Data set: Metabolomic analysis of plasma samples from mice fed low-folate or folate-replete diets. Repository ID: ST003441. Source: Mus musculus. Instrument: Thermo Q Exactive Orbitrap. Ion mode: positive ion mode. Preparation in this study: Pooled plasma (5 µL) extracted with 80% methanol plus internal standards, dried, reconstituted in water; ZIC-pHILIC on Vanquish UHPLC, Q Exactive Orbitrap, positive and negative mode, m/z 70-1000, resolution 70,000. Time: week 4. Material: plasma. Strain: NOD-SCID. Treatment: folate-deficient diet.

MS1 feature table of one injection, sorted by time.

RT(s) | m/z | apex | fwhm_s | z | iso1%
1073 | 487.868 | 2.9e5 | 16 | - | -
1073 | 131.107 | 2.8e5 | 317 | - | -
1073 | 510.851 | 2.5e5 | 8 | - | -
1073 | 168.954 | 2.2e5 | 17 | - | -
1073 | 488.869 | 1.9e5 | 7 | - | -
1073 | 235.128 | 1.5e5 | 21 | - | -
1073 | 72.758 | 1.4e5 | 6 | - | -
1073 | 77.642 | 1.4e5 | 9 | - | -
1074 | 678.768 | 9.5e5 | 14 | - | -
1074 | 488.839 | 8.6e5 | 14 | - | -
1074 | 826.738 | 8.5e5 | 16 | - | -
1074 | 645.810 | 8.2e5 | 14 | - | -
1074 | 685.828 | 6.7e5 | 16 | - | -
1074 | 687.800 | 6.0e5 | 14 | - | -
1074 | 319.903 | 4.3e5 | 15 | - | -
1074 | 128.936 | 4.2e5 | 10 | - | -
1074 | 932.703 | 3.9e5 | 20 | - | -
1074 | 848.718 | 3.6e5 | 15 | - | -
1074 | 235.013 | 3.6e5 | 10 | - | -
1074 | 610.864 | 3.4e5 | 17 | - | -
1074 | 170.096 | 3.3e5 | 363 | - | -
1074 | 908.746 | 3.2e5 | 16 | - | -
1074 | 504.849 | 2.8e5 | 8 | - | -
1074 | 275.031 | 2.7e5 | 15 | - | -
1074 | 657.303 | 1.9e5 | 9 | - | -
1076 | 526.883 | 9.9e5 | 16 | - | -
1076 | 718.801 | 9.3e5 | 10 | - | -
1076 | 731.750 | 7.7e5 | 13 | - | -
1076 | 791.791 | 7.5e5 | 13 | - | -
1076 | 667.793 | 7.4e5 | 12 | - | -
1076 | 572.805 | 6.4e5 | 13 | - | -
1076 | 833.784 | 6.1e5 | 13 | - | -
1076 | 252.025 | 6.0e5 | 27 | - | -
1076 | 990.756 | 5.9e5 | 14 | - | -
1076 | 950.736 | 4.9e5 | 15 | - | -
1076 | 864.782 | 4.7e5 | 14 | - | -
1076 | 835.756 | 3.6e5 | 14 | - | -
1076 | 762.764 | 3.4e5 | 14 | - | -
1076 | 674.836 | 3.3e5 | 10 | - | -
1076 | 248.931 | 3.0e5 | 16 | - | -
